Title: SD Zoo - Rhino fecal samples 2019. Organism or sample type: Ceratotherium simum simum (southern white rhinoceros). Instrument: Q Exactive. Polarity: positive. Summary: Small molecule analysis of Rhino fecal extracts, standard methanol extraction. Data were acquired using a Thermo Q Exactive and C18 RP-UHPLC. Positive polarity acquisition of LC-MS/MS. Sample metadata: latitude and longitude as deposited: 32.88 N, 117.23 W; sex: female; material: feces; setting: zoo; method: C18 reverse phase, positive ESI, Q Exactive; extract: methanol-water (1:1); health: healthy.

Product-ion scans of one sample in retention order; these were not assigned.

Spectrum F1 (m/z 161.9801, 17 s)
60.0812;3,
70.0655;1,
72.0447;2,
84.0444;3,
85.0285;2,
87.0443;2,
98.0601;3,
102.0549;3,
102.0914;2,
103.0389;4,
116.0705;2,
116.1069;1,
132.0806;2,
133.0346;2,
138.9640;8,
144.0656;2,
156.9748;100,
157.9754;7,
161.9798;3

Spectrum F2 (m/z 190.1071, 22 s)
55.0548;28,
56.0500;11,
70.0654;10,
72.0811;67,
83.0493;20,
84.0447;9,
84.0809;60,
85.0651;9,
86.0603;27,
86.0965;23,
87.0441;25,
90.0550;18,
98.0602;36,
98.0964;11,
100.0758;35,
101.0598;71,
112.0756;69,
116.0708;16,
118.0861;19,
126.0549;12,
126.0913;53,
128.0705;19,
129.1023;28,
130.0498;11,
130.0862;86,
134.0813;9,
144.0661;10,
144.1018;61,
144.1132;29,
144.1382;52,
145.0395;47,
154.0867;30,
154.1226;13,
172.0610;15,
172.0966;65,
190.1056;100

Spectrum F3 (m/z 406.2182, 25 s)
86.0601;13,
108.0160;7,
168.1015;9,
186.1124;100,
406.2182;30

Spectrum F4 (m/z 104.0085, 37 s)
53.0391;2,
56.9653;2,
58.0656;3,
60.9869;13,
78.9972;24,
79.0544;10,
80.9929;1,
84.9598;3,
95.0492;3,
97.0076;100,
99.0033;8,
99.0097;1

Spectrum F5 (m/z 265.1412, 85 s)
120.0807;32,
145.1827;6,
198.0504;100,
222.0386;7,
242.0407;12,
265.1422;16

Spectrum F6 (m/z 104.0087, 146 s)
56.9652;1,
58.0656;3,
60.9869;12,
78.9973;26,
84.9598;2,
95.0494;2,
97.0077;100,
99.0033;8

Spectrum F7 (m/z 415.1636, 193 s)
171.0323;2,
189.0432;2,
209.0484;4,
227.0591;32,
228.0625;2,
245.0698;100,
246.0735;4,
263.0804;42,
264.0834;2,
268.0857;2,
397.1531;1,
415.1639;25

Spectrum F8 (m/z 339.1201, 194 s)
338.1619;2,
338.1987;2,
339.0834;43,
339.1210;100,
339.1780;21,
339.2156;5

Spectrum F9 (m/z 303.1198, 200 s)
62.9642;2,
111.0441;10,
122.0603;4,
129.0544;4,
149.0594;4,
164.0706;4,
183.0810;3,
195.0808;4,
197.0966;5,
229.1344;22,
230.1176;5,
239.1072;10,
243.8547;3,
257.1289;100,
258.1110;33,
260.8232;3,
267.0998;3,
285.1203;11,
286.1072;5

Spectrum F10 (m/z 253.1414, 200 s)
81.0700;6,
97.0648;13,
107.0489;8,
207.0808;11,
216.0371;8,
225.0893;13,
253.1414;100

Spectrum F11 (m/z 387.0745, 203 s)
97.9419;55,
100.1316;45,
119.0921;66,
127.0048;69,
186.1667;50,
287.0175;59,
325.0766;60,
368.2126;100,
369.0640;70,
387.0742;81

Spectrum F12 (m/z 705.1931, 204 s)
59.0231;4,
113.9915;5,
295.0983;6,
313.0825;6,
331.0916;12,
366.8509;5,
375.0820;100,
376.0858;11,
402.8321;5,
471.3888;6,
545.8735;6

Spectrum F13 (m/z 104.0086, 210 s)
58.0656;4,
60.9870;13,
78.9973;21,
79.0544;1,
84.9596;2,
95.0490;1,
97.0077;100,
99.0034;8

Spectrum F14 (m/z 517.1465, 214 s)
62.8992;5,
200.9527;6,
366.7545;7,
382.1103;7,
384.8062;6,
387.6767;7,
473.1584;17,
517.1460;100

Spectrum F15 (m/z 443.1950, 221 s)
153.1381;1,
160.0970;2,
185.0484;2,
203.0592;2,
211.1321;1,
214.2120;1,
223.0636;3,
241.0748;33,
242.0772;3,
259.0854;100,
260.0891;5,
277.0959;59,
278.0995;4,
282.1010;2,
302.1955;2,
426.2878;2,
443.1956;25

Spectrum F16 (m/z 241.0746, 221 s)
56.9652;7,
74.0691;2,
85.0418;2,
112.0911;2,
119.0492;3,
147.0436;3,
167.0376;6,
185.0483;25,
197.0486;7,
199.0751;3,
203.0590;17,
211.0635;8,
215.0600;2,
223.0622;20,
229.0752;4,
241.0744;100

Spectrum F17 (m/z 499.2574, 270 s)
140.0229;1,
213.0797;3,
239.0955;4,
251.0950;5,
269.1060;30,
270.1097;1,
287.1166;100,
288.1193;7,
305.1273;72,
306.1295;5,
438.1797;1,
499.2582;21

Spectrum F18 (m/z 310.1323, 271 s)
55.0546;2,
56.9654;2,
81.0700;6,
84.8834;2,
93.0704;3,
95.0858;2,
97.1012;4,
99.0808;2,
104.0485;2,
105.0699;3,
121.1009;3,
123.1174;3,
213.0804;11,
231.0895;5,
239.0953;7,
251.0956;10,
257.1060;5,
269.1059;52,
270.1084;3,
287.1166;100,
287.1487;5,
288.1212;4,
305.1272;77,
306.1311;8

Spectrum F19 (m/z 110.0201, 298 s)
55.0547;2,
56.9652;1,
67.0546;6,
68.9430;1,
69.0702;2,
72.9374;5,
77.9991;14,
79.0546;2,
81.0701;4,
86.0065;2,
87.0042;100,
88.0047;3,
90.9478;3,
93.0703;2,
96.0095;10,
97.0095;1,
100.0242;1,
105.0033;3

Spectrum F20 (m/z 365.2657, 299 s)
87.9913;3,
193.0824;4,
365.2669;100

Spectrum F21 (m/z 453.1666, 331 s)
70.9919;5,
91.8663;14,
376.2121;7,
453.1674;100

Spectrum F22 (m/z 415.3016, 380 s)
79.0301;5,
93.9345;6,
115.0368;32,
119.0855;10,
291.3079;7,
351.8931;7,
397.3102;9,
415.3026;100

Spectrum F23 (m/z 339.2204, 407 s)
59.0800;5,
321.2101;67,
339.2206;100

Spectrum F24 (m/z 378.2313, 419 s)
80.9480;8,
192.9709;6,
231.9063;6,
332.0527;7,
337.2040;32,
355.2152;100,
373.2254;26

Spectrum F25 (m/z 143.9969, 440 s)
56.9653;10,
62.9296;10,
70.0129;23,
79.0181;100,
84.9599;67,
88.0232;26,
97.9916;5,
102.9703;9,
103.9554;7,
116.0016;6,
120.9650;13,
121.9662;55,
122.0193;24

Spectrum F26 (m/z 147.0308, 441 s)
64.9277;6,
91.0541;4,
105.0696;3,
105.9538;5,
119.0857;6,
123.9646;47,
124.0149;100,
138.1610;3,
142.0251;13,
147.0313;5

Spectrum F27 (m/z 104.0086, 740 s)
58.0655;1,
60.9869;11,
62.9294;2,
78.9972;24,
84.9597;2,
97.0076;100,
99.0032;8
